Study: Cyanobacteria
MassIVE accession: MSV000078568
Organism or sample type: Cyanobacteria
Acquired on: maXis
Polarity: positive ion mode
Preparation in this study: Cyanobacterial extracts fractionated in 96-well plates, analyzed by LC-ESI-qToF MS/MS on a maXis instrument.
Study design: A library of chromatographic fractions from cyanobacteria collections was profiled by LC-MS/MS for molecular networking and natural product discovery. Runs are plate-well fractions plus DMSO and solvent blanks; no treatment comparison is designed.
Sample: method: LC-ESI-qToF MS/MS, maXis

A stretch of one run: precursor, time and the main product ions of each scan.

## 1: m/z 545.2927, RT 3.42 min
185.0412 ... 7; 201.0352 ... 3; 331.0983 ... 15; 401.1789 ... 5; 443.1893 ... 10; 444.1931 ... 3; 471.2228 ... 16; 472.2234 ... 5; 527.2822 ... 4; 545.2938 ... 100

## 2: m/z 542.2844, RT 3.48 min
185.0421 ... 10; 201.0360 ... 14; 259.0783 ... 8; 331.1014 ... 42; 373.1443 ... 12; 443.1868 ... 38; 459.2106 ... 9; 471.2206 ... 100; 472.2257 ... 15; 527.2836 ... 10

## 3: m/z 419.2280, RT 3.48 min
95.0853 ... 10; 135.1165 ... 8; 184.1349 ... 8; 207.1387 ... 7; 257.1739 ... 100; 258.1766 ... 25; 327.1803 ... 10; 328.1788 ... 7; 369.1378 ... 7; 401.2163 ... 32

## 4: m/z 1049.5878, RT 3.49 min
380.0232 ... 10; 524.2761 ... 10; 527.2795 ... 100; 527.4791 ... 9; 528.2863 ... 25; 528.3479 ... 12; 529.2765 ... 11; 545.2884 ... 24; 547.2879 ... 9; 599.1154 ... 9

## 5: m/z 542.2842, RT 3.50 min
185.0421 ... 21; 201.0379 ... 17; 331.0991 ... 25; 345.1171 ... 8; 401.1796 ... 10; 443.1882 ... 39; 459.2206 ... 7; 471.2188 ... 100; 472.2219 ... 23; 527.2845 ... 11

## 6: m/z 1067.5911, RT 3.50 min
156.9987 ... 9; 201.0363 ... 11; 318.1013 ... 10; 342.2812 ... 9; 443.1840 ... 16; 471.2213 ... 20; 528.2937 ... 11; 545.2930 ... 100; 546.2972 ... 27; 547.2995 ... 21

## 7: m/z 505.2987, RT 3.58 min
135.1183 ... 16; 141.1247 ... 15; 165.1265 ... 15; 229.1440 ... 21; 251.2001 ... 28; 259.1583 ... 14; 325.2393 ... 100; 326.2394 ... 34; 373.1915 ... 13; 487.2865 ... 19

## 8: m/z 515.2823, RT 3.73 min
245.0791 ... 4; 259.0812 ... 3; 338.8986 ... 3; 343.2505 ... 3; 415.1403 ... 2; 450.1082 ... 3; 457.3231 ... 5; 481.9552 ... 3; 486.1282 ... 3; 515.2839 ... 100

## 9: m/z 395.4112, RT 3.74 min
140.1442 ... 28; 225.9430 ... 9; 243.1186 ... 9; 263.0430 ... 9; 282.2928 ... 9; 301.7610 ... 9; 311.1502 ... 10; 393.1513 ... 10; 393.2351 ... 9; 395.4113 ... 100

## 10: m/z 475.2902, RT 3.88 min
109.1040 ... 23; 123.1176 ... 24; 127.0360 ... 12; 179.1797 ... 30; 211.2045 ... 49; 220.0907 ... 13; 313.2364 ... 49; 314.2396 ... 16; 457.2803 ... 18; 475.2912 ... 100

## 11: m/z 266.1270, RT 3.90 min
97.0339 ... 10; 131.0034 ... 14; 138.9858 ... 9; 147.0322 ... 8; 185.0989 ... 10; 194.1010 ... 15; 203.0214 ... 9; 228.1200 ... 9; 245.0587 ... 9; 266.1275 ... 100

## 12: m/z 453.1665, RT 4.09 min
133.0646 ... 4; 150.9996 ... 4; 164.9164 ... 3; 180.9887 ... 3; 244.1000 ... 4; 311.2661 ... 3; 366.1581 ... 3; 388.2109 ... 3; 413.2565 ... 3; 453.1669 ... 100

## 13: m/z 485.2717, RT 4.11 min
131.0018 ... 1; 156.0401 ... 1; 263.0913 ... 1; 453.0784 ... 1; 470.2516 ... 1; 482.2620 ... 2; 482.7658 ... 3; 483.2828 ... 2; 483.7700 ... 1; 485.2724 ... 100

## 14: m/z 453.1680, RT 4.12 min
162.0791 ... 4; 220.9416 ... 6; 247.0819 ... 5; 285.1651 ... 5; 347.1183 ... 4; 352.0862 ... 5; 408.8382 ... 4; 415.2218 ... 4; 433.2161 ... 4; 453.1688 ... 100

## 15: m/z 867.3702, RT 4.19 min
133.9845 ... 3; 174.1148 ... 3; 195.0518 ... 3; 299.2213 ... 3; 375.8329 ... 3; 453.1677 ... 100; 454.1706 ... 41; 455.1662 ... 17; 456.1737 ... 7; 797.7249 ... 3

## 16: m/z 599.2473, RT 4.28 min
182.9676 ... 6; 226.9584 ... 7; 343.0282 ... 6; 368.1161 ... 6; 398.1166 ... 8; 492.5260 ... 7; 507.2587 ... 6; 567.2248 ... 8; 597.2209 ... 11; 599.2456 ... 100

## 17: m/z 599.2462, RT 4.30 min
226.9433 ... 5; 270.9836 ... 14; 288.9961 ... 6; 343.0293 ... 6; 375.1738 ... 6; 491.3333 ... 6; 537.1409 ... 5; 596.2297 ... 5; 597.2128 ... 6; 599.2479 ... 100

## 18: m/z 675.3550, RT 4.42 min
241.0746 ... 9; 433.0747 ... 8; 437.1951 ... 11; 513.2988 ... 11; 514.3027 ... 9; 547.7272 ... 9; 593.2402 ... 13; 595.2347 ... 10; 621.1370 ... 12; 675.3527 ... 100

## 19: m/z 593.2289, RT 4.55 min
182.9964 ... 12; 204.9504 ... 10; 219.0172 ... 9; 246.9563 ... 11; 264.9680 ... 21; 282.9833 ... 28; 293.1778 ... 14; 329.2000 ... 8; 367.2218 ... 13; 593.2279 ... 100

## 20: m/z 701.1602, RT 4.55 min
393.0682 ... 13; 505.1634 ... 19; 563.1509 ... 19; 565.1707 ... 18; 607.1418 ... 77; 608.1450 ... 32; 609.1320 ... 28; 665.1764 ... 21; 666.1833 ... 14; 701.1594 ... 100

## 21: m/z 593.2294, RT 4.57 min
182.9951 ... 13; 246.9680 ... 8; 264.9704 ... 20; 282.9790 ... 9; 293.1768 ... 16; 294.1744 ... 7; 311.1890 ... 11; 329.1999 ... 13; 357.0205 ... 8; 593.2278 ... 100

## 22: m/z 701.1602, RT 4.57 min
290.1011 ... 27; 563.1512 ... 49; 565.1445 ... 23; 607.1413 ... 100; 608.1432 ... 30; 609.1417 ... 20; 610.1438 ... 23; 665.1898 ... 21; 667.1808 ... 23; 701.1624 ... 79

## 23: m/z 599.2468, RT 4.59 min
270.9852 ... 6; 271.9914 ... 2; 272.9792 ... 1; 315.1895 ... 1; 580.2532 ... 1; 593.2333 ... 3; 594.2348 ... 1; 596.2360 ... 2; 597.2293 ... 3; 599.2474 ... 100

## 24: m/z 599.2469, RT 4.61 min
64.0142 ... 2; 198.9715 ... 3; 270.9868 ... 12; 288.9994 ... 2; 329.2623 ... 2; 345.0208 ... 5; 579.2425 ... 2; 596.2402 ... 2; 597.2286 ... 4; 599.2462 ... 100

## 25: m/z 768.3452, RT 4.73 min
314.1342 ... 10; 367.1517 ... 7; 411.2018 ... 10; 628.2538 ... 7; 640.7066 ... 7; 724.6505 ... 8; 725.3389 ... 9; 750.3238 ... 7; 751.3356 ... 10; 768.3464 ... 100

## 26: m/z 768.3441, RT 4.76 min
135.0675 ... 6; 176.0642 ... 6; 268.1341 ... 8; 271.8049 ... 6; 314.1337 ... 11; 411.1848 ... 7; 696.8745 ... 7; 750.3299 ... 19; 751.3430 ... 11; 768.3464 ... 100

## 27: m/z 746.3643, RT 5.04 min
161.0604 ... 9; 208.1010 ... 9; 210.1090 ... 9; 274.1430 ... 10; 389.2062 ... 8; 473.2281 ... 100; 473.3138 ... 7; 474.2299 ... 21; 475.2373 ... 7; 746.3667 ... 11

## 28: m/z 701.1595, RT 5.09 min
563.1519 ... 31; 566.1702 ... 12; 607.1440 ... 21; 608.1489 ... 16; 609.1400 ... 29; 665.1865 ... 30; 666.1893 ... 11; 667.1920 ... 19; 668.1642 ... 11; 701.1602 ... 100

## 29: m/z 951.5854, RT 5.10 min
226.9522 ... 5; 259.0779 ... 6; 315.1831 ... 5; 481.2474 ... 6; 487.2858 ... 100; 488.2912 ... 22; 489.3205 ... 11; 760.9297 ... 8; 794.6592 ... 5; 887.0814 ... 5

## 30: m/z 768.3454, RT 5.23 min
314.1353 ... 6; 323.1751 ... 3; 362.1314 ... 3; 385.1726 ... 3; 451.1771 ... 2; 724.3237 ... 4; 725.3290 ... 2; 750.3326 ... 10; 751.3427 ... 5; 768.3461 ... 100

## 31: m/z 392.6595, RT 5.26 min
127.0569 ... 12; 161.0593 ... 23; 176.0718 ... 17; 252.1351 ... 11; 307.1668 ... 12; 310.9680 ... 11; 319.1247 ... 11; 370.6579 ... 11; 384.1549 ... 24; 392.6608 ... 100

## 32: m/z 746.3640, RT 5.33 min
161.0598 ... 11; 208.0997 ... 4; 210.1142 ... 4; 236.0907 ... 5; 274.1442 ... 4; 389.2087 ... 8; 473.2285 ... 100; 474.2316 ... 27; 475.2363 ... 5; 746.3657 ... 8

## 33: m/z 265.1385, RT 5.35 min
125.9934 ... 7; 131.0038 ... 23; 138.0231 ... 6; 147.0301 ... 17; 156.0355 ... 21; 199.0667 ... 6; 230.1022 ... 9; 237.0985 ... 6; 256.1331 ... 6; 265.1372 ... 100

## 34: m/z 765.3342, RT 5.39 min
323.1726 ... 9; 362.1334 ... 9; 380.1418 ... 10; 411.1872 ... 13; 429.1977 ... 12; 724.3192 ... 31; 725.3174 ... 11; 750.3367 ... 100; 751.3386 ... 27; 752.3404 ... 8

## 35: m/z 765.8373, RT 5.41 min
156.0633 ... 13; 314.1328 ... 19; 381.1483 ... 14; 429.1929 ... 14; 451.1864 ... 13; 452.1949 ... 13; 724.3162 ... 49; 725.3290 ... 20; 750.3342 ... 100; 751.3412 ... 51

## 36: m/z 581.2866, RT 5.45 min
249.0071 ... 10; 297.1705 ... 8; 332.8334 ... 10; 513.3026 ... 100; 514.3096 ... 43; 515.3112 ... 9; 550.7469 ... 8; 553.3189 ... 10; 579.2800 ... 25; 579.3820 ... 8

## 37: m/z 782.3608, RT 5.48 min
117.0608 ... 8; 156.0708 ... 8; 314.1325 ... 16; 457.2402 ... 13; 468.2130 ... 8; 513.3016 ... 100; 514.3057 ... 18; 515.3057 ... 11; 764.3554 ... 12; 782.3636 ... 40

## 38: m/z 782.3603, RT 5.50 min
156.0824 ... 11; 314.1364 ... 28; 315.1516 ... 9; 513.3044 ... 100; 514.3092 ... 32; 529.2780 ... 14; 738.3403 ... 13; 739.2460 ... 11; 764.3506 ... 22; 782.3602 ... 57

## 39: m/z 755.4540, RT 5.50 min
145.0505 ... 5; 265.1396 ... 26; 429.2717 ... 15; 487.2416 ... 7; 510.2944 ... 100; 510.7947 ... 44; 511.2994 ... 47; 511.7963 ... 10; 596.3087 ... 5; 755.4487 ... 15

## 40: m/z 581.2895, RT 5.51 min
256.0978 ... 6; 265.1292 ... 7; 353.2638 ... 9; 354.2708 ... 7; 513.3026 ... 100; 514.3101 ... 30; 515.2802 ... 11; 515.3141 ... 17; 529.2687 ... 6; 579.2802 ... 32

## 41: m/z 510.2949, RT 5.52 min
156.0363 ... 2; 185.0430 ... 2; 237.2209 ... 6; 265.1388 ... 15; 266.1343 ... 3; 311.2618 ... 7; 329.2687 ... 15; 330.2732 ... 7; 429.2654 ... 4; 510.2953 ... 100

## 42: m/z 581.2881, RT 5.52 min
196.0233 ... 6; 353.2660 ... 16; 358.1548 ... 6; 513.3015 ... 100; 514.3055 ... 19; 515.3188 ... 13; 516.3067 ... 8; 535.2767 ... 8; 537.2563 ... 6; 579.2807 ... 21

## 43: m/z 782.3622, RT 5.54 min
156.0611 ... 23; 394.1608 ... 12; 513.3033 ... 100; 514.3099 ... 31; 515.3072 ... 12; 537.2556 ... 23; 738.3385 ... 13; 764.3583 ... 28; 765.3661 ... 13; 782.3603 ... 96

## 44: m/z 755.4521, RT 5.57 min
265.1390 ... 20; 429.2671 ... 9; 429.7716 ... 3; 510.2964 ... 100; 510.7965 ... 61; 511.2986 ... 32; 511.7967 ... 9; 512.2972 ... 5; 514.3112 ... 3; 755.4523 ... 7

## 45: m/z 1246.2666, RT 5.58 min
510.2951 ... 100; 510.7938 ... 69; 511.2977 ... 38; 511.8027 ... 20; 755.4565 ... 27; 755.9510 ... 41; 756.4497 ... 17; 756.9556 ... 11; 1001.6077 ... 9; 1002.6048 ... 7

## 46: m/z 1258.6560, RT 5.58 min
329.2637 ... 5; 513.3055 ... 7; 518.2911 ... 5; 519.7755 ... 6; 751.3307 ... 6; 764.9321 ... 6; 768.3473 ... 100; 769.3480 ... 46; 770.3489 ... 27; 771.3506 ... 7

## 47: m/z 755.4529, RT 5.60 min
265.1364 ... 15; 429.2680 ... 6; 487.2410 ... 4; 510.2934 ... 100; 510.7970 ... 48; 511.2961 ... 18; 511.8009 ... 4; 512.2958 ... 3; 513.3082 ... 4; 514.3092 ... 3

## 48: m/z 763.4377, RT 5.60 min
219.2115 ... 41; 327.1609 ... 36; 329.2698 ... 34; 487.2430 ... 100; 488.2445 ... 82; 518.2819 ... 62; 519.2833 ... 37; 519.7798 ... 41; 545.2407 ... 35; 750.3452 ... 59

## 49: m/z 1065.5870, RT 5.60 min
158.9974 ... 9; 219.0141 ... 9; 275.0438 ... 8; 513.3016 ... 100; 514.3093 ... 26; 529.2670 ... 22; 530.2756 ... 8; 535.2817 ... 11; 575.2738 ... 24; 1019.5827 ... 12

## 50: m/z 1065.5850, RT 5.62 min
293.0585 ... 19; 311.1901 ... 13; 353.1978 ... 17; 513.3036 ... 100; 514.3096 ... 35; 515.3080 ... 17; 529.2665 ... 35; 575.2662 ... 19; 576.2802 ... 22; 1019.5915 ... 19

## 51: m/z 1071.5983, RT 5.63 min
353.2787 ... 7; 444.8930 ... 7; 511.0939 ... 7; 513.3019 ... 100; 514.3056 ... 48; 515.1716 ... 8; 515.3043 ... 8; 516.3040 ... 8; 535.2777 ... 12; 581.2879 ... 12

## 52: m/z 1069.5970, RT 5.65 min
259.0843 ... 6; 281.0595 ... 7; 293.0578 ... 6; 335.1934 ... 6; 513.3032 ... 100; 514.3065 ... 29; 514.3790 ... 6; 515.3137 ... 7; 529.2737 ... 15; 581.2963 ... 9

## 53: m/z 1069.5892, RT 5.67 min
293.0451 ... 9; 353.2702 ... 9; 513.3033 ... 100; 514.3060 ... 26; 515.3105 ... 6; 535.3058 ... 8; 575.2704 ... 9; 579.2684 ... 16; 581.2938 ... 8; 1026.6422 ... 7

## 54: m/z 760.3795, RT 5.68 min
224.1257 ... 12; 250.1079 ... 16; 389.2031 ... 19; 487.2458 ... 100; 488.2466 ... 46; 510.7999 ... 21; 511.2953 ... 10; 512.3184 ... 12; 518.7857 ... 13; 760.3849 ... 20

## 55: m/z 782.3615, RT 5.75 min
138.0566 ... 5; 314.1365 ... 14; 315.1429 ... 6; 394.1642 ... 9; 738.3309 ... 7; 739.3377 ... 6; 764.3514 ... 16; 765.3512 ... 18; 766.3522 ... 7; 782.3619 ... 100

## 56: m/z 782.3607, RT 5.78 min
268.1289 ... 5; 296.1294 ... 3; 314.1359 ... 8; 376.1500 ... 3; 394.1580 ... 6; 411.1877 ... 3; 764.3535 ... 11; 765.3519 ... 6; 766.3460 ... 3; 782.3617 ... 100

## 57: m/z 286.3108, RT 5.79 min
130.9989 ... 8; 156.0358 ... 7; 185.9272 ... 8; 219.0222 ... 10; 265.1368 ... 100; 266.1418 ... 13; 268.2558 ... 8; 270.9584 ... 8; 284.2935 ... 8; 286.3111 ... 15

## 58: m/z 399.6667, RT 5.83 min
133.0679 ... 10; 150.0917 ... 11; 161.0590 ... 15; 162.0995 ... 8; 222.1164 ... 10; 228.1653 ... 9; 280.1229 ... 7; 377.6560 ... 16; 390.6656 ... 10; 399.6678 ... 100

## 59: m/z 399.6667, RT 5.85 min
132.0839 ... 8; 161.0597 ... 10; 172.0802 ... 9; 369.6618 ... 8; 375.1580 ... 7; 377.6581 ... 12; 383.2503 ... 8; 390.6641 ... 12; 391.1595 ... 11; 399.6676 ... 100

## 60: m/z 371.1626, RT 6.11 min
175.0699 ... 11; 242.9172 ... 8; 251.2008 ... 8; 291.3017 ... 8; 293.2219 ... 8; 327.2078 ... 9; 330.1843 ... 12; 354.3386 ... 13; 369.2955 ... 8; 371.1631 ... 100

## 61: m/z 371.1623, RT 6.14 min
214.9219 ... 7; 252.1162 ... 7; 258.1139 ... 7; 329.1071 ... 7; 333.7086 ... 7; 334.1377 ... 6; 345.2182 ... 10; 346.2180 ... 10; 369.3044 ... 6; 371.1643 ... 100

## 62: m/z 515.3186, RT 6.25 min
220.9419 ... 3; 274.9998 ... 3; 276.8843 ... 4; 366.0929 ... 4; 390.8861 ... 3; 448.1353 ... 4; 451.1530 ... 5; 512.3452 ... 3; 513.3035 ... 30; 515.3183 ... 100

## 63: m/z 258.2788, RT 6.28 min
97.1026 ... 9; 113.1193 ... 10; 125.0993 ... 9; 178.9878 ... 10; 189.1691 ... 12; 207.1819 ... 8; 234.9385 ... 14; 236.9516 ... 9; 256.2981 ... 26; 258.2794 ... 100

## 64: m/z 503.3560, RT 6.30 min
109.0311 ... 9; 237.2165 ... 8; 251.2350 ... 10; 290.6968 ... 8; 311.2601 ... 14; 329.2644 ... 9; 371.1602 ... 11; 440.1564 ... 11; 458.1614 ... 10; 503.3545 ... 100

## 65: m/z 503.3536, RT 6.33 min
156.1020 ... 9; 315.0555 ... 9; 342.0010 ... 9; 352.2014 ... 8; 358.1955 ... 9; 440.1582 ... 12; 443.8520 ... 9; 459.7020 ... 10; 461.4447 ... 9; 503.3528 ... 100

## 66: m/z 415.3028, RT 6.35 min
105.0693 ... 8; 136.9263 ... 11; 218.9465 ... 9; 234.1108 ... 9; 244.2089 ... 9; 301.1388 ... 8; 320.1884 ... 8; 376.8409 ... 8; 395.0168 ... 8; 415.3018 ... 100

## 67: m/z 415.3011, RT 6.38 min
149.1030 ... 7; 205.0846 ... 7; 228.9748 ... 7; 236.1103 ... 7; 260.9138 ... 7; 276.1365 ... 10; 311.8778 ... 6; 342.2374 ... 7; 376.0342 ... 7; 415.3043 ... 100

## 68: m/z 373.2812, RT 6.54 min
154.9704 ... 8; 159.0052 ... 9; 201.0628 ... 8; 317.1261 ... 8; 321.9682 ... 7; 322.0182 ... 7; 339.2357 ... 7; 371.1639 ... 24; 371.2766 ... 17; 373.2822 ... 100

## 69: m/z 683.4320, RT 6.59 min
374.3177 ... 5; 384.2999 ... 6; 520.6912 ... 7; 535.5374 ... 5; 597.3057 ... 6; 603.3113 ... 8; 621.2292 ... 6; 623.2513 ... 5; 634.2039 ... 6; 683.4321 ... 100

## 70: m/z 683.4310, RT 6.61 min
139.1081 ... 6; 243.0816 ... 8; 270.9752 ... 6; 325.2410 ... 6; 499.2136 ... 7; 568.8237 ... 6; 597.3428 ... 6; 598.3425 ... 9; 635.3876 ... 6; 683.4335 ... 100

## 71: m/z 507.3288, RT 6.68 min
142.0604 ... 3; 155.0679 ... 4; 199.0953 ... 4; 243.1234 ... 4; 357.2370 ... 3; 381.1894 ... 6; 421.2167 ... 4; 423.2297 ... 5; 486.3311 ... 4; 507.3314 ... 100

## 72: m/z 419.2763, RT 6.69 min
97.0263 ... 5; 159.1059 ... 6; 245.1217 ... 6; 262.1018 ... 6; 272.1365 ... 6; 292.2267 ... 6; 293.1367 ... 6; 319.7194 ... 6; 372.8729 ... 6; 419.2776 ... 100

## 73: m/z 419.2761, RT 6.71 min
146.0518 ... 4; 156.0676 ... 4; 211.0531 ... 4; 259.0898 ... 5; 265.1391 ... 5; 326.1317 ... 4; 328.2485 ... 4; 333.1559 ... 4; 337.0474 ... 5; 419.2774 ... 100

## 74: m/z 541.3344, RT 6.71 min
163.1148 ... 7; 220.9392 ... 7; 224.9182 ... 7; 288.9422 ... 9; 331.2410 ... 8; 438.7145 ... 7; 481.8420 ... 8; 498.4915 ... 12; 539.3374 ... 7; 541.3342 ... 100

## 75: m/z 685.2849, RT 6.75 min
220.9357 ... 13; 226.9520 ... 17; 309.2536 ... 14; 495.2934 ... 14; 582.2787 ... 15; 599.2731 ... 15; 607.2551 ... 17; 609.2580 ... 15; 683.4302 ... 56; 685.2872 ... 100

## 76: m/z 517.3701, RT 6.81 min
127.0412 ... 6; 199.0556 ... 8; 423.1592 ... 7; 451.2291 ... 7; 454.1599 ... 7; 472.1656 ... 8; 489.4865 ... 6; 514.8170 ... 8; 515.3177 ... 19; 517.3709 ... 100

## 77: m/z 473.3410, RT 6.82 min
127.0479 ... 9; 195.0520 ... 9; 228.0811 ... 9; 303.2009 ... 8; 341.0527 ... 7; 387.1413 ... 7; 399.2370 ... 7; 436.2181 ... 9; 454.1679 ... 9; 473.3453 ... 100

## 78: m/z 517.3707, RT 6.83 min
184.0703 ... 7; 235.2025 ... 7; 287.9752 ... 7; 357.2966 ... 7; 385.1855 ... 10; 391.1265 ... 7; 427.1894 ... 7; 463.5431 ... 7; 515.3196 ... 30; 517.3708 ... 100

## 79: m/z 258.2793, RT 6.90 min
125.0124 ... 6; 133.1036 ... 6; 178.9834 ... 11; 188.9830 ... 9; 211.2060 ... 6; 227.0781 ... 8; 227.1351 ... 6; 254.8855 ... 8; 256.3006 ... 19; 258.2792 ... 100

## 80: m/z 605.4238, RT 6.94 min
143.1201 ... 10; 375.1584 ... 12; 426.6546 ... 11; 488.8615 ... 12; 546.2664 ... 11; 581.1116 ... 12; 591.2839 ... 11; 602.8143 ... 10; 603.3571 ... 11; 605.4213 ... 100

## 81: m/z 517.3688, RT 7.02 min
233.1692 ... 5; 379.9077 ... 5; 385.1744 ... 7; 419.1733 ... 8; 478.7409 ... 5; 481.1303 ... 6; 485.1507 ... 5; 515.2513 ... 6; 515.3168 ... 16; 517.3707 ... 100

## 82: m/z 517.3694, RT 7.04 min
149.1344 ... 7; 186.1172 ... 7; 191.1798 ... 7; 265.2489 ... 7; 413.1958 ... 8; 445.2957 ... 7; 464.4686 ... 8; 499.6885 ... 8; 515.3200 ... 12; 517.3705 ... 100

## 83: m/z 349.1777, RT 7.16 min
120.0928 ... 6; 149.1347 ... 6; 197.8810 ... 6; 235.1282 ... 6; 270.3191 ... 6; 271.3232 ... 6; 300.8700 ... 7; 305.2043 ... 7; 313.0953 ... 7; 349.1786 ... 100

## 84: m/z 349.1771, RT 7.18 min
143.0701 ... 5; 189.1080 ... 5; 263.1303 ... 5; 270.3163 ... 9; 271.3231 ... 4; 281.9112 ... 5; 285.8447 ... 5; 347.1899 ... 5; 347.2651 ... 4; 349.1768 ... 100

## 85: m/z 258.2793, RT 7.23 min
133.1039 ... 11; 139.1105 ... 7; 149.1007 ... 9; 153.9539 ... 7; 164.1740 ... 7; 188.0667 ... 7; 189.1594 ... 10; 215.1993 ... 17; 217.7998 ... 7; 258.2791 ... 100

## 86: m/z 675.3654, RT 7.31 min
158.9625 ... 7; 256.1263 ... 7; 295.1593 ... 8; 302.2105 ... 7; 349.1777 ... 100; 349.2239 ... 8; 350.1788 ... 23; 351.1849 ... 11; 388.8309 ... 7; 497.7953 ... 7

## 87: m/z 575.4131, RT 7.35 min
132.0905 ... 8; 147.1141 ... 8; 158.9647 ... 7; 173.1277 ... 9; 241.1886 ... 7; 259.1768 ... 7; 267.1283 ... 7; 413.3770 ... 10; 473.3332 ... 7; 575.4120 ... 100

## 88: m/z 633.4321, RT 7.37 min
195.9646 ... 7; 347.1996 ... 7; 362.9238 ... 7; 430.9207 ... 12; 576.7772 ... 7; 594.1907 ... 8; 594.7051 ... 8; 598.4068 ... 8; 631.4169 ... 8; 633.4332 ... 100

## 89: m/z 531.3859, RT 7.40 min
178.1458 ... 5; 274.1391 ... 7; 275.1055 ... 5; 302.0550 ... 5; 403.2797 ... 6; 486.2643 ... 5; 486.8482 ... 5; 496.2159 ... 5; 529.2869 ... 6; 531.3867 ... 100

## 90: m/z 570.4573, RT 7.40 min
142.9379 ... 55; 226.9463 ... 50; 288.1238 ... 30; 323.0763 ... 31; 343.3907 ... 31; 371.2265 ... 50; 433.2204 ... 30; 537.5471 ... 29; 557.1871 ... 37; 570.4605 ... 100

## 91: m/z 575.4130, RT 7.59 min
111.0817 ... 6; 255.1612 ... 6; 309.2434 ... 10; 325.2410 ... 14; 349.1835 ... 6; 411.2726 ... 8; 526.8268 ... 6; 555.3157 ... 9; 559.4409 ... 6; 575.4144 ... 100

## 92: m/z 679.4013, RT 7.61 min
239.1720 ... 8; 311.2504 ... 9; 317.2361 ... 8; 336.2403 ... 9; 391.0478 ... 9; 407.0416 ... 8; 425.1806 ... 13; 495.2834 ... 10; 572.7557 ... 8; 679.4031 ... 100

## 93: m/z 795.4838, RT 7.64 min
413.2048 ... 16; 453.2212 ... 20; 509.2693 ... 15; 581.2969 ... 37; 596.3065 ... 14; 623.3316 ... 15; 721.4101 ... 36; 722.4066 ... 19; 723.4211 ... 12; 795.4863 ... 100

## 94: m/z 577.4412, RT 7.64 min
137.1313 ... 10; 226.9551 ... 11; 299.2903 ... 10; 397.3464 ... 56; 398.3537 ... 20; 430.7587 ... 10; 500.6944 ... 11; 559.4319 ... 12; 575.2595 ... 14; 575.4103 ... 100

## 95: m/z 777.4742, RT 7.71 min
125.1370 ... 11; 216.9220 ... 10; 288.9324 ... 10; 291.1978 ... 17; 311.2590 ... 12; 325.2392 ... 13; 509.2724 ... 21; 604.7405 ... 10; 663.7705 ... 11; 777.4807 ... 100

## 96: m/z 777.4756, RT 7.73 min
187.1478 ... 12; 358.3052 ... 9; 489.9047 ... 10; 509.2676 ... 35; 510.2772 ... 9; 511.2766 ... 10; 615.4115 ... 9; 712.7294 ... 10; 775.8364 ... 9; 777.4758 ... 100

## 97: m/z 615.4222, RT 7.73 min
163.0409 ... 9; 203.0501 ... 8; 255.8397 ... 7; 308.9530 ... 8; 333.3484 ... 9; 483.2448 ... 8; 602.7848 ... 10; 612.4052 ... 8; 612.4988 ... 9; 615.4232 ... 100

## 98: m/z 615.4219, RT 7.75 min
193.1301 ... 7; 226.9542 ... 9; 328.2872 ... 8; 357.1528 ... 9; 391.7004 ... 8; 466.7097 ... 8; 502.8070 ... 8; 583.4109 ... 8; 613.4242 ... 8; 615.4200 ... 100

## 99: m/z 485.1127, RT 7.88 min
121.1026 ... 6; 201.0884 ... 7; 278.9019 ... 6; 283.2263 ... 6; 299.0638 ... 6; 301.0875 ... 6; 401.1845 ... 6; 421.1601 ... 6; 456.0154 ... 6; 485.1130 ... 100

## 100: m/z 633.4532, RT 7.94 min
105.0675 ... 2; 226.9468 ... 6; 234.9800 ... 2; 273.1058 ... 3; 333.2038 ... 2; 362.9216 ... 3; 430.9177 ... 3; 472.7678 ... 3; 631.5142 ... 3; 633.4546 ... 100

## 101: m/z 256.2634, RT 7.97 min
70.9458 ... 4; 102.0901 ... 3; 111.1214 ... 3; 145.0839 ... 4; 158.9298 ... 3; 195.1353 ... 4; 207.1798 ... 4; 221.0927 ... 4; 248.2407 ... 4; 256.2641 ... 100

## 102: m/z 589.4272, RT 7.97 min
185.1004 ... 4; 196.1653 ... 5; 227.1921 ... 4; 293.1725 ... 5; 345.2037 ... 5; 373.1409 ... 4; 404.8156 ... 4; 545.2990 ... 4; 587.2832 ... 6; 589.4272 ... 100

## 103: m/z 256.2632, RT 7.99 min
130.1260 ... 6; 139.1452 ... 5; 153.1223 ... 5; 189.1676 ... 4; 217.9254 ... 6; 231.0538 ... 5; 231.9290 ... 5; 234.9394 ... 5; 256.2623 ... 100

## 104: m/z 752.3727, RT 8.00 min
520.3114 ... 25; 549.2817 ... 19; 565.2785 ... 23; 566.2723 ... 34; 576.4404 ... 20; 634.3021 ... 28; 647.3713 ... 17; 663.3072 ... 18; 691.3439 ... 25; 752.3757 ... 100

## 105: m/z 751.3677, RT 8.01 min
495.2885 ... 6; 565.2759 ... 13; 575.4324 ... 8; 580.2972 ... 9; 647.3586 ... 7; 664.3540 ... 6; 691.3471 ... 11; 692.3546 ... 7; 693.3654 ... 8; 751.3673 ... 100

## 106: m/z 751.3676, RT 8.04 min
520.3329 ... 9; 549.2818 ... 13; 565.2769 ... 22; 566.2880 ... 11; 580.2854 ... 10; 664.3557 ... 10; 665.3572 ... 12; 692.3524 ... 11; 734.3738 ... 13; 751.3690 ... 100

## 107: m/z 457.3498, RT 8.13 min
146.0661 ... 1; 203.1270 ... 1; 215.7512 ... 1; 268.1971 ... 1; 277.2183 ... 1; 319.1388 ... 1; 344.1507 ... 1; 349.1845 ... 1; 420.2531 ... 1; 457.3510 ... 100

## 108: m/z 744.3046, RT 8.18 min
311.2593 ... 14; 323.2440 ... 10; 478.2303 ... 10; 559.2667 ... 85; 560.2745 ... 37; 561.2718 ... 13; 587.2658 ... 35; 588.2651 ... 23; 619.2896 ... 100; 620.2959 ... 35

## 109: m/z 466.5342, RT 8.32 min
166.9960 ... 6; 219.0466 ... 8; 310.1049 ... 11; 354.2718 ... 7; 377.8150 ... 8; 399.9051 ... 7; 415.7056 ... 7; 424.2250 ... 8; 458.2614 ... 6; 466.5331 ... 100

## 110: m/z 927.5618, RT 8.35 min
324.1540 ... 12; 462.1343 ... 9; 657.3535 ... 17; 673.3426 ... 12; 816.7825 ... 9; 833.2463 ... 10; 864.4594 ... 9; 925.5245 ... 12; 925.8921 ... 9; 927.5628 ... 100

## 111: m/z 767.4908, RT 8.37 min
158.9651 ... 5; 226.9517 ... 3; 309.2433 ... 4; 511.2842 ... 34; 512.2916 ... 6; 513.2936 ... 4; 559.2692 ... 4; 619.2949 ... 8; 765.4265 ... 3; 767.4905 ... 100

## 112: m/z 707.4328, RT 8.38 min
173.1395 ... 9; 269.1759 ... 11; 311.2542 ... 12; 364.9325 ... 9; 453.2115 ... 18; 479.3372 ... 8; 495.2929 ... 21; 496.3045 ... 11; 614.3229 ... 8; 707.4353 ... 100

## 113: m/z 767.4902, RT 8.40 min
243.0849 ... 2; 430.9183 ... 3; 511.2896 ... 46; 512.2922 ... 15; 513.2917 ... 4; 560.2711 ... 3; 619.2900 ... 5; 620.2855 ... 3; 765.4844 ... 3; 767.4923 ... 100

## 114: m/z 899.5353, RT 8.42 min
226.9530 ... 13; 325.2408 ... 8; 423.1747 ... 9; 507.2728 ... 7; 737.4605 ... 7; 768.4977 ... 9; 792.5081 ... 7; 815.4476 ... 7; 896.4861 ... 7; 899.5339 ... 100

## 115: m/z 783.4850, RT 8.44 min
226.9490 ... 9; 413.2125 ... 19; 414.2240 ... 7; 459.1865 ... 5; 497.2737 ... 5; 569.2926 ... 23; 611.3342 ... 7; 667.4120 ... 6; 781.5068 ... 6; 783.4832 ... 100

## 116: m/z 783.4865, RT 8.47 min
301.0877 ... 4; 413.2122 ... 11; 414.2217 ... 4; 497.2736 ... 5; 541.2589 ... 5; 569.2946 ... 17; 570.2981 ... 4; 611.3392 ... 7; 625.3569 ... 5; 783.4861 ... 100

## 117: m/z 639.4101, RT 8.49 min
183.1386 ... 9; 242.2103 ... 6; 257.1757 ... 10; 383.2108 ... 9; 383.2415 ... 10; 579.2758 ... 7; 579.3813 ... 7; 603.3894 ... 11; 621.4048 ... 7; 639.4105 ... 100

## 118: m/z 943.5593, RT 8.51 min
347.0956 ... 5; 363.0862 ... 5; 463.1399 ... 5; 535.1633 ... 5; 657.3480 ... 9; 729.3634 ... 5; 869.4852 ... 30; 870.4872 ... 10; 871.5043 ... 5; 943.5615 ... 100
